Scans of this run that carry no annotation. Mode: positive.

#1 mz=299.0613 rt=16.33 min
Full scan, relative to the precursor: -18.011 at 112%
**>33%** 283.047,285.027
**8-33%** 73.047,91.057,91.998,268.996,299.062
**<8%** 62.982,73.971,82.945,83.085,135.002,227.040

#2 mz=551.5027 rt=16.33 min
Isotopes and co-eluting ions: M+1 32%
**>33%** 57.070,71.085,81.070,85.101,95.085,97.101,551.506
**8-33%** 67.054,74.076,83.085,91.991,109.101,123.116,180.002

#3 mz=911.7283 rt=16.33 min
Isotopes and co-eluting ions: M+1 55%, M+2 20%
**>33%** 829.726
**8-33%** 69.034,91.992,172.908,184.074,376.830,414.197,551.497,675.243,741.225

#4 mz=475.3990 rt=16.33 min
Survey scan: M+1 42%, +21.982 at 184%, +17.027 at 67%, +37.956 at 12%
**>33%** 171.014
**8-33%** 64.977,85.089,91.991,207.261,272.819,419.369

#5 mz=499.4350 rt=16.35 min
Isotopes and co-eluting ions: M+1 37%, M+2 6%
**>33%** 171.014
**8-33%** 153.003,155.019,239.112,391.303,475.400
**<8%** 137.008,221.103,223.118

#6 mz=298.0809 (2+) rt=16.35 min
**>33%** 300.062
**8-33%** 282.051,284.030
**<8%** 73.047,267.998,283.031

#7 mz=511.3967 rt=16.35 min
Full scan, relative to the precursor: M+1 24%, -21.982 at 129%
**>33%** 58.068,79.962,81.998,85.002,271.838,354.270,511.392

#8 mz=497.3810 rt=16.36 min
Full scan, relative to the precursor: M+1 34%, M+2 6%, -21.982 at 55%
**>33%** 218.016,249.839,443.969,497.380
**8-33%** 76.985

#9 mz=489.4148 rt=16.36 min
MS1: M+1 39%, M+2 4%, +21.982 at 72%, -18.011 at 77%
**>33%** 89.050,91.998,272.717,356.265

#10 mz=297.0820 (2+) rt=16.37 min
**>33%** 299.061
**8-33%** 281.050,283.030
**<8%** 73.047,91.057,225.042,266.998

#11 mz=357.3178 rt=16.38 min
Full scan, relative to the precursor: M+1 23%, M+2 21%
**>33%** 95.016
**8-33%** 77.005
**<8%** 61.010,75.026,79.021,93.036,105.036,113.026,117.073,121.068,131.088,143.141,167.902,209.078,307.150

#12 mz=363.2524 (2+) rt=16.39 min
**>33%** 57.070,149.023
**<8%** 99.117,123.116,167.034

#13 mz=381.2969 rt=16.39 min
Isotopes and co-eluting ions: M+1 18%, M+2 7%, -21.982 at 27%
**>33%** 381.296
**8-33%** 80.048,259.023,272.901

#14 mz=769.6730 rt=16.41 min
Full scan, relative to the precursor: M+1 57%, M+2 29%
**>33%** 213.006,214.986,229.001,769.666
**8-33%** 60.082,91.997,109.981,120.034,144.963,197.011,230.979,247.011,267.088,370.423,389.243,639.295

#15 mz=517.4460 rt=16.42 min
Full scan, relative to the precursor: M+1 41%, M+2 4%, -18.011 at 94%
**>33%** 51.958,80.022,91.998,124.930,187.872,235.951,424.463,483.020

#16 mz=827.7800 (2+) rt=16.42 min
**>33%** 71.085,85.101,91.998,95.085,174.744,552.500,553.508,554.513,720.981
**8-33%** 60.355,82.185,116.842,121.551,154.818,163.758,178.987,180.841,188.512,225.549,254.030,605.913

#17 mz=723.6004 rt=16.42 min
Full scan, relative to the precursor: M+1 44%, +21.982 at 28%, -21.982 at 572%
**>33%** 723.597
**8-33%** 58.077,103.073,121.158,170.941,196.026,210.989,262.790,273.694,546.813

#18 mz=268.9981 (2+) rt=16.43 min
**>33%** 104.992
**8-33%** 186.995
**<8%** 62.982

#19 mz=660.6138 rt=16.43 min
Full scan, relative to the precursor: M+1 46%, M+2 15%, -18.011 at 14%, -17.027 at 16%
**>33%** 171.014
**8-33%** 153.003,155.019,391.305,643.584
**<8%** 91.998,187.053,252.165,389.289,451.036,484.413

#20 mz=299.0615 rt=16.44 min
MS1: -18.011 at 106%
**>33%** 283.048,285.028
**8-33%** 73.047,91.057,267.017,268.996,299.063
**<8%** 52.921,56.050,56.903,57.070,135.002

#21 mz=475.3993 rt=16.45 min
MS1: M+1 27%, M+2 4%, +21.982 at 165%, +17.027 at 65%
**>33%** 153.003,171.014
**8-33%** 64.977,74.893,78.923,80.948,89.058,91.998,155.019,219.780,357.146,459.895

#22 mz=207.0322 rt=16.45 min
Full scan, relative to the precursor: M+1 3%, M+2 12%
**>33%** 60.056,101.133,136.052,160.958,189.207,207.033
**8-33%** 81.069,123.998

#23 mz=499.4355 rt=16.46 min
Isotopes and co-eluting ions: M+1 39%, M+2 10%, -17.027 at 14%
**>33%** 171.014
**8-33%** 153.003,155.019,239.112,391.307,475.402
**<8%** 137.008,221.103,223.117

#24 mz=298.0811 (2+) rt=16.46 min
**>33%** 300.061
**8-33%** 282.051,284.030
**<8%** 267.998,283.029

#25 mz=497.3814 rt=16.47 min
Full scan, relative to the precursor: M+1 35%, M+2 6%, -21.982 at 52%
**>33%** 105.910,128.157,332.825,345.653,497.379
**8-33%** 54.910,216.129

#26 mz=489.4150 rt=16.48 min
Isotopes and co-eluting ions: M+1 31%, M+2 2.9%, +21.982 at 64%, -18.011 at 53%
**>33%** 80.948,174.836,298.256,483.406

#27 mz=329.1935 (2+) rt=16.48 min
**>33%** 98.984
**8-33%** 123.041,137.057,174.991,181.083,183.062,255.120
**<8%** 53.539,54.764,63.985,80.023,81.470,99.144,134.606,155.103,197.077,247.525,308.050,353.892

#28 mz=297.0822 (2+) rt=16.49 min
**>33%** 299.061
**8-33%** 281.050,283.030
**<8%** 73.047,91.057,225.042,266.998

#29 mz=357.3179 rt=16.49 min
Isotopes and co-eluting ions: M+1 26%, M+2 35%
**>33%** 95.016
**8-33%** 77.005
**<8%** 61.010,79.021,93.036,105.036,113.061,117.074,131.089,222.037,296.293,309.781

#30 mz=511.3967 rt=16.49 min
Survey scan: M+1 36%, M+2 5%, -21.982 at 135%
**>33%** 109.063,119.027,174.033,202.882,214.960

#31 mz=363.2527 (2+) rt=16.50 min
**>33%** 57.070,149.023
**<8%** 99.117,167.033

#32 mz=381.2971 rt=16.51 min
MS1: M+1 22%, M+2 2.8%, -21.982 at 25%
**>33%** 381.293
**8-33%** 65.200,121.241,159.625

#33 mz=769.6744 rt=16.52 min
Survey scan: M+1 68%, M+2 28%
**>33%** 214.985,229.000
**8-33%** 78.065,79.903,197.012,198.990,213.006,247.011,761.002,769.667
**<8%** 54.048

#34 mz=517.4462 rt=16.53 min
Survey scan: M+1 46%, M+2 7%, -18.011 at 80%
**>33%** 57.070,63.094,140.932,171.014,272.163,356.221,390.280

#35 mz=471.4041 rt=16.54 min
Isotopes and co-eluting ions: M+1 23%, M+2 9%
**>33%** 153.040,167.019,169.034,185.029,237.133
**8-33%** 151.024,171.014,405.324
**<8%** 135.029,247.095,253.128,296.028,405.370

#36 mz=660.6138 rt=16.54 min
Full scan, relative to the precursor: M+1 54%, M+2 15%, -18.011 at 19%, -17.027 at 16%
**>33%** 171.014,391.304
**8-33%** 153.003,155.019,643.585
**<8%** 58.905,91.997,137.009,212.815,407.300,456.361,471.854,570.798

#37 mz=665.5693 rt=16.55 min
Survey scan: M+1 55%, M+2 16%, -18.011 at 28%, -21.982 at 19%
**>33%** 100.112,381.382,383.400,647.639
**8-33%** 60.993,117.139,120.893,665.565

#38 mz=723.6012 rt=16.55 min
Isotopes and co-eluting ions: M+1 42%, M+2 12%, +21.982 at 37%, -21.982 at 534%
**>33%** 723.599
**8-33%** 86.903,91.998,141.029,355.909,608.981,644.508
**<8%** 51.953

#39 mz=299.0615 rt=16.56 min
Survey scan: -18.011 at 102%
**>33%** 283.047,285.027
**8-33%** 73.047,91.057,268.997,299.062
**<8%** 54.021,57.070,62.982,112.059,185.003,227.040,267.016

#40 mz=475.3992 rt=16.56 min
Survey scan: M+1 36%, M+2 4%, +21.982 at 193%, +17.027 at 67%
**>33%** 91.991,171.014
**8-33%** 54.000,58.998,76.022,115.157

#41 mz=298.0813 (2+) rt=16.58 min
**>33%** 300.061
**8-33%** 282.050,284.030
**<8%** 267.998

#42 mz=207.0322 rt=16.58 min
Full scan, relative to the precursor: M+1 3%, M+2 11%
**>33%** 60.056,207.032
**8-33%** 119.086,121.101

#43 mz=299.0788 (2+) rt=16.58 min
**>33%** 301.059
**8-33%** 283.047,285.027
**<8%** 268.995

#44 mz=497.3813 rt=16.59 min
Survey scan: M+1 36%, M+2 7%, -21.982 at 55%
**>33%** 59.060,71.042,91.998,173.939,195.109,497.376
**8-33%** 55.055

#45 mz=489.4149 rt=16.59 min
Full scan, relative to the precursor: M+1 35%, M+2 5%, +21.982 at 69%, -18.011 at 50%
**>33%** 58.046,66.906,309.703,355.673

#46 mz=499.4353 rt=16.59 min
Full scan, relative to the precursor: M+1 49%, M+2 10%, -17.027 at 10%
**>33%** 171.014
**8-33%** 153.003,155.019,239.113,391.305
**<8%** 137.008,223.117,475.399

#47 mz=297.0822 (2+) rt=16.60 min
**>33%** 299.061
**8-33%** 281.050,283.030
**<8%** 91.057,225.042,266.998

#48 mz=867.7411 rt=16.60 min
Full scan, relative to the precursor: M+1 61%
**>33%** 867.732
**8-33%** 63.922,250.154,380.143,696.398,706.780

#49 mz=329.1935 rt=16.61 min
**>33%** 98.984
**8-33%** 123.041,174.991,183.064,197.078,255.120
**<8%** 72.991,80.023,80.947,214.756,273.227,329.196

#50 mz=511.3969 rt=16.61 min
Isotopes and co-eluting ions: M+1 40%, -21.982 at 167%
**>33%** 53.900,59.994,102.986,149.875,155.084,234.037,439.279,495.760

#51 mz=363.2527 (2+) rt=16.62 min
**>33%** 57.070,149.023
**<8%** 99.117,167.034

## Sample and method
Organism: Homo sapiens
Mass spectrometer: Thermo Q Exactive Orbitrap
Run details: material: lung cancer cells; genotype: wild type; method: reversed phase C18, positive mode; time: 24 hours; strain: A549; sample source: A549 cell line
Dataset: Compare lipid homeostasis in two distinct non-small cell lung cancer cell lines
